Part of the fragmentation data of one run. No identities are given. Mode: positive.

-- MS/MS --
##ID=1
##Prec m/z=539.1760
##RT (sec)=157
m/z|Relative
163.0304|0.05
303.0433|0.04
328.1127|0.05
339.1345|0.04
340.9847|0.05
343.0790|0.04
353.1602|0.04
419.2175|0.09
462.0768|0.04
467.0434|0.04
477.2582|0.05
495.0519|0.05
537.1635|0.05
539.1765|1.00

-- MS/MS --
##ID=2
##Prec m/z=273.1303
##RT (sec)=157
m/z|Relative
114.0639|0.08
127.8585|0.08
136.9923|0.08
138.1328|0.11
168.0706|0.07
199.0554|0.09
201.0388|0.07
213.0990|0.14
218.8172|0.08
226.0001|0.14
229.0723|0.07
232.9550|0.10
257.0934|0.10
273.1276|1.00

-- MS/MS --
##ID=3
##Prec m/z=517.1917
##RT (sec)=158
m/z|Relative
163.0373|0.07
173.0271|0.09
283.1865|0.10
299.1015|0.11
300.0939|0.11
437.2360|1.00
438.2420|0.14
442.0399|0.10
456.0699|0.08
463.0189|0.08
497.2075|0.09
503.3225|0.08
514.2963|0.11
515.2155|0.29

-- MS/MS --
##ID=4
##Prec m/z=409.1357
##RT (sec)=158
m/z|Relative
142.0829|0.09
183.0759|0.09
301.0924|0.16
302.0897|0.11
314.0146|0.09
319.0295|0.12
326.0259|0.07
358.9930|0.08
391.1245|0.65
391.1919|0.13
392.1278|0.11
407.1101|0.09
407.1947|0.24
409.1356|1.00

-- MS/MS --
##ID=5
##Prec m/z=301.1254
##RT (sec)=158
m/z|Relative
89.0629|0.03
96.0433|0.03
112.1133|0.03
120.0798|0.03
125.0175|0.03
160.0763|0.03
185.1292|0.06
221.0323|0.03
238.0244|0.03
255.1103|0.04
261.9727|0.04
267.2042|0.04
282.2513|0.03
301.1250|1.00

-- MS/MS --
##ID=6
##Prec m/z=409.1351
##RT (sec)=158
m/z|Relative
159.1132|0.08
227.0917|0.08
240.1043|0.11
256.1000|0.08
301.0978|0.27
302.1013|0.08
363.1580|0.09
389.1772|0.09
389.2142|0.08
391.1282|0.46
391.1956|0.12
392.1203|0.09
407.0088|0.08
407.1899|1.00

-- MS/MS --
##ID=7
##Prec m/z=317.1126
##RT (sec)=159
m/z|Relative
183.0911|0.15
199.0847|0.26
211.0844|0.12
212.0976|0.12
239.0836|0.15
255.0721|0.20
256.0927|0.12
271.1116|0.16
283.0723|0.32
299.1040|1.00
300.1062|0.11
301.0805|0.65
302.0889|0.19
317.1158|0.71

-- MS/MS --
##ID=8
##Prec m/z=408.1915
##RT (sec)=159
m/z|Relative
145.0193|0.11
251.0766|0.11
255.0922|0.07
269.0977|0.11
271.0419|0.07
277.0951|0.07
301.0975|0.14
319.1374|0.11
363.1660|0.08
378.1654|0.09
391.1270|0.29
392.1337|0.07
393.1655|0.07
408.1903|1.00

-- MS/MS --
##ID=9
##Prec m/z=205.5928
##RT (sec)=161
m/z|Relative
126.0442|0.12
139.0516|0.29
145.0166|0.11
146.0230|0.06
148.0547|0.12
160.0563|0.05
161.0656|0.67
163.0269|0.14
167.1814|0.05
181.0406|0.06
183.0791|1.00
184.0758|0.06
189.0444|0.20
190.0445|0.09

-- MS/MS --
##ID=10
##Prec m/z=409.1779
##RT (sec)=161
m/z|Relative
349.1832|0.12
407.1885|1.00

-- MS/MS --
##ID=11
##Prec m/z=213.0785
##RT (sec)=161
m/z|Relative
116.9691|0.13
126.0484|0.13
133.0894|0.10
139.0516|0.34
146.0426|0.24
155.0474|0.10
160.0414|0.16
160.9895|0.12
161.0643|0.39
181.0660|0.16
182.0657|0.12
183.0786|0.48
190.0747|0.13
213.0798|1.00

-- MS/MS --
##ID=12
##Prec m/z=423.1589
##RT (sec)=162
m/z|Relative
189.0456|0.04
203.0604|0.04
243.7475|0.05
258.0779|0.03
277.0948|0.06
305.1534|0.06
306.1596|0.03
321.1236|0.04
363.1617|0.21
364.1636|0.03
420.7962|0.03
421.0043|0.15
421.1694|1.00
423.1600|0.94

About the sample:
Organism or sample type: Homo sapiens
MS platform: maXis impact HD
Study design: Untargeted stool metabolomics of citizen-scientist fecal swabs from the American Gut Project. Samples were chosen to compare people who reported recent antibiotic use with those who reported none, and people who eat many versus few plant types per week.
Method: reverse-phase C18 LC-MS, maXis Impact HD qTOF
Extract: 90% ethanol-water
Material: stool (fecal swab)
Data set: American Gut Phase 1 - Metabolomics
